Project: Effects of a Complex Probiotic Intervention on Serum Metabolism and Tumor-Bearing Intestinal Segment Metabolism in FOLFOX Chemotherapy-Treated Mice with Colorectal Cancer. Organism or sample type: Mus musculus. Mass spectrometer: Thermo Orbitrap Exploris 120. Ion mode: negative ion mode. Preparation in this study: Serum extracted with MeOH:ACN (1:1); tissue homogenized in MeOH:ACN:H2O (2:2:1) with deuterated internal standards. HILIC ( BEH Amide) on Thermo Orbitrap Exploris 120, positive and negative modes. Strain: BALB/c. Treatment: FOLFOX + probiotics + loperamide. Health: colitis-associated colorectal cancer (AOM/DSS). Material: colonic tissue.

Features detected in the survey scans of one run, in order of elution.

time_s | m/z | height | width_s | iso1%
119 | 145.050 | 8.6e5 | 4 | -
119 | 604.309 | 7.5e5 | 3 | -
119 | 553.227 | 6.1e5 | 3 | -
119 | 515.271 | 5.9e5 | 3 | -
119 | 564.291 | 5.8e5 | 3 | -
119 | 377.195 | 5.2e5 | 3 | -
119 | 732.393 | 5.1e5 | 3 | 37
119 | 580.264 | 3.8e5 | 3 | -
119 | 543.339 | 3.4e5 | 3 | -
119 | 325.031 | 3.2e5 | 10 | -
119 | 644.302 | 2.7e5 | 3 | -
119 | 368.044 | 2.7e5 | 3 | -
119 | 289.036 | 2.7e5 | 14 | -
119 | 742.338 | 2.6e5 | 3 | 68
119 | 294.178 | 1.7e5 | 8 | -
119 | 384.018 | 1.6e5 | 3 | -
119 | 507.072 | 1.5e5 | 5 | -
119 | 255.042 | 1.4e5 | 4 | -
119 | 352.049 | 1.5e6 | 11 | -
119 | 171.027 | 1.4e6 | 10 | 5
119 | 368.023 | 9.8e5 | 9 | -
119 | 324.057 | 9.2e5 | 3 | -
119 | 450.261 | 8.6e5 | 3 | -
119 | 187.001 | 5.3e5 | 13 | -
119 | 261.045 | 4.9e5 | 9 | -
119 | 122.024 | 4.3e5 | 3 | -
119 | 210.038 | 4.1e5 | 7 | -
119 | 211.082 | 2.6e5 | 4 | -
119 | 275.057 | 2.5e5 | 15 | -
119 | 189.975 | 2.4e5 | 9 | -
119 | 133.031 | 2.0e5 | 11 | -
119 | 136.891 | 1.8e5 | 11 | -
120 | 247.013 | 5.8e5 | 9 | -
120 | 174.001 | 5.1e5 | 7 | -
120 | 277.023 | 4.7e5 | 9 | -
120 | 294.112 | 3.7e5 | 2 | -
120 | 341.004 | 2.3e5 | 8 | -
120 | 721.081 | 1.7e5 | 4 | -
121 | 171.014 | 3.2e5 | 8 | -
121 | 523.275 | 2.6e5 | 3 | -
121 | 706.377 | 2.4e5 | 3 | -
121 | 453.001 | 2.1e5 | 9 | -
121 | 249.987 | 1.8e5 | 7 | -
121 | 251.977 | 1.6e5 | 9 | -
121 | 259.129 | 1.5e5 | 3 | -
121 | 325.201 | 1.5e5 | 3 | -
121 | 234.009 | 1.4e5 | 8 | -
121 | 109.040 | 7.5e5 | 8 | -
121 | 240.098 | 5.1e5 | 11 | -
121 | 280.096 | 4.8e5 | 2 | -
121 | 231.035 | 3.1e5 | 8 | -
121 | 289.054 | 1.4e5 | 8 | -
122 | 111.020 | 1.4e6 | 4 | -
122 | 106.041 | 5.5e5 | 11 | -
122 | 349.075 | 5.5e5 | 7 | 14
122 | 239.987 | 3.6e5 | 3 | -
122 | 95.025 | 2.6e5 | 30 | -
122 | 98.029 | 2.4e5 | 5 | -
122 | 196.047 | 2.4e5 | 3 | -
122 | 347.035 | 2.3e5 | 3 | -
122 | 307.042 | 1.5e5 | 3 | -
122 | 437.027 | 1.4e5 | 9 | -
122 | 180.027 | 1.4e5 | 5 | -
122 | 447.052 | 1.3e5 | 6 | -
123 | 156.990 | 1.4e6 | 7 | -
123 | 217.002 | 1.3e6 | 6 | 8
123 | 201.025 | 1.2e6 | 6 | 11
123 | 99.008 | 6.5e5 | 40 | -
123 | 365.049 | 4.3e5 | 7 | 18
123 | 148.040 | 1.9e5 | 7 | -
123 | 450.026 | 1.7e5 | 7 | -
123 | 256.093 | 2.3e5 | 3 | -
123 | 434.053 | 1.3e5 | 6 | -
123 | 131.071 | 1.3e5 | 3 | -
124 | 151.061 | 1.5e6 | 5 | -
124 | 209.948 | 1.4e6 | 20 | 12
124 | 200.061 | 6.4e5 | 3 | -
124 | 104.043 | 3.7e5 | 3 | -
124 | 225.926 | 2.5e5 | 24 | -
124 | 98.020 | 2.0e5 | 9 | -
124 | 257.042 | 1.4e5 | 7 | -
125 | 249.078 | 1.2e6 | 5 | -
125 | 286.060 | 4.4e5 | 3 | -
125 | 284.061 | 4.2e5 | 12 | -
125 | 119.947 | 3.6e5 | 25 | -
125 | 387.031 | 1.6e5 | 3 | -
125 | 269.053 | 3.5e5 | 4 | -
125 | 233.077 | 3.1e5 | 5 | -
125 | 248.082 | 2.7e5 | 5 | -
125 | 197.066 | 2.3e5 | 3 | -
125 | 241.119 | 2.2e5 | 3 | -
126 | 369.227 | 9.8e5 | 9 | 28
126 | 407.279 | 6.2e5 | 5 | 27
126 | 335.059 | 1.4e5 | 7 | -
127 | 132.012 | 1.1e6 | 6 | -
127 | 291.044 | 6.8e5 | 5 | 13
127 | 354.039 | 3.2e5 | 5 | -
127 | 235.039 | 2.7e5 | 3 | -
127 | 213.066 | 2.7e5 | 5 | -
127 | 305.055 | 2.6e5 | 3 | -
127 | 204.012 | 2.4e5 | 5 | -
127 | 216.989 | 1.7e5 | 5 | -
127 | 368.050 | 1.6e5 | 4 | -
127 | 247.042 | 3.1e5 | 4 | -
127 | 184.047 | 1.6e5 | 4 | -
128 | 191.082 | 4.1e5 | 4 | -
128 | 339.013 | 2.6e5 | 3 | -
128 | 266.089 | 2.1e5 | 3 | -
128 | 183.002 | 1.4e5 | 11 | -
129 | 101.981 | 1.5e5 | 30 | -
129 | 162.939 | 6.5e5 | 34 | -
129 | 188.971 | 2.4e5 | 7 | -
129 | 172.994 | 1.6e5 | 7 | -
130 | 129.030 | 1.5e6 | 3 | -
130 | 86.024 | 7.5e5 | 4 | -
130 | 201.124 | 5.3e5 | 3 | -
130 | 259.075 | 2.7e5 | 3 | -
130 | 214.008 | 2.2e5 | 3 | -
130 | 363.151 | 1.6e5 | 3 | -
130 | 300.155 | 1.4e5 | 3 | -
130 | 129.975 | 1.3e5 | 7 | -
131 | 202.987 | 5.2e5 | 9 | -
131 | 231.134 | 3.9e5 | 4 | -
131 | 187.009 | 3.7e5 | 9 | -
131 | 273.065 | 2.0e5 | 7 | -
131 | 372.115 | 1.6e5 | 3 | -
131 | 202.108 | 1.6e5 | 4 | -
131 | 340.068 | 1.6e5 | 3 | -
132 | 306.057 | 1.2e6 | 5 | 7
132 | 328.039 | 7.6e5 | 4 | -
132 | 127.001 | 7.5e5 | 18 | -
132 | 251.103 | 5.1e5 | 3 | 16
132 | 521.139 | 4.0e5 | 4 | 25
132 | 464.177 | 3.9e5 | 3 | 30
132 | 303.094 | 3.5e5 | 7 | -
132 | 510.157 | 3.3e5 | 5 | 24
132 | 306.069 | 3.1e5 | 5 | -
132 | 332.109 | 3.0e5 | 4 | -
132 | 142.975 | 2.9e5 | 11 | -
132 | 153.030 | 2.8e5 | 5 | -
132 | 341.109 | 2.7e5 | 4 | -
132 | 344.013 | 2.5e5 | 5 | -
132 | 573.153 | 2.1e5 | 5 | 28
132 | 342.058 | 2.1e5 | 4 | -
132 | 322.044 | 1.8e5 | 3 | -
132 | 531.167 | 1.4e5 | 3 | -
132 | 408.041 | 1.3e5 | 3 | -
132 | 278.054 | 1.3e6 | 4 | 9
132 | 160.040 | 1.2e6 | 3 | -
132 | 548.158 | 1.0e6 | 3 | 19
132 | 545.183 | 8.5e5 | 4 | 22
132 | 204.030 | 6.1e5 | 3 | 13
132 | 791.243 | 4.9e5 | 3 | 32
132 | 324.080 | 3.7e5 | 5 | -
132 | 406.083 | 1.8e5 | 5 | -
132 | 485.162 | 1.7e5 | 3 | -
132 | 400.075 | 1.5e5 | 5 | -
132 | 110.035 | 1.5e5 | 5 | -
132 | 325.064 | 1.4e5 | 4 | -
133 | 157.025 | 4.8e5 | 8 | -
133 | 422.057 | 3.7e5 | 5 | 15
133 | 340.054 | 2.9e5 | 5 | -
133 | 113.035 | 2.3e5 | 9 | -
133 | 393.161 | 1.9e5 | 6 | -
133 | 330.166 | 1.7e5 | 6 | -
133 | 142.050 | 1.4e5 | 7 | -
133 | 203.028 | 1.3e5 | 6 | -
134 | 336.061 | 1.9e5 | 7 | -
134 | 395.032 | 1.8e5 | 7 | -
134 | 488.090 | 1.6e5 | 7 | -
134 | 467.173 | 1.6e5 | 3 | -
134 | 229.007 | 2.4e5 | 12 | -
135 | 230.996 | 2.1e5 | 3 | -
136 | 394.161 | 2.1e5 | 5 | -
137 | 172.097 | 2.7e5 | 4 | -
137 | 190.071 | 2.3e5 | 4 | -
138 | 143.991 | 5.3e5 | 19 | -
138 | 222.951 | 3.3e5 | 26 | -
138 | 206.974 | 2.7e5 | 27 | -
138 | 163.018 | 1.7e5 | 3 | -
138 | 159.965 | 1.5e5 | 20 | -
139 | 278.087 | 1.5e6 | 7 | 11
139 | 314.064 | 1.3e6 | 7 | 11
139 | 260.077 | 5.0e5 | 7 | 11
139 | 134.047 | 4.5e5 | 23 | -
139 | 572.298 | 2.6e5 | 3 | -
140 | 568.266 | 6.3e5 | 3 | 33
140 | 215.027 | 5.6e5 | 4 | -
140 | 212.053 | 3.8e5 | 4 | -
140 | 231.002 | 1.8e5 | 4 | -
140 | 228.027 | 1.7e5 | 5 | -
140 | 319.113 | 1.6e5 | 5 | -
140 | 258.028 | 1.5e5 | 3 | -
140 | 291.014 | 1.5e5 | 3 | -
140 | 370.041 | 1.4e5 | 5 | -
140 | 119.034 | 8.9e5 | 7 | 5
140 | 220.082 | 8.5e5 | 7 | 9
140 | 351.140 | 7.2e5 | 4 | 14
140 | 544.266 | 6.2e5 | 3 | 28
140 | 280.103 | 4.5e5 | 5 | -
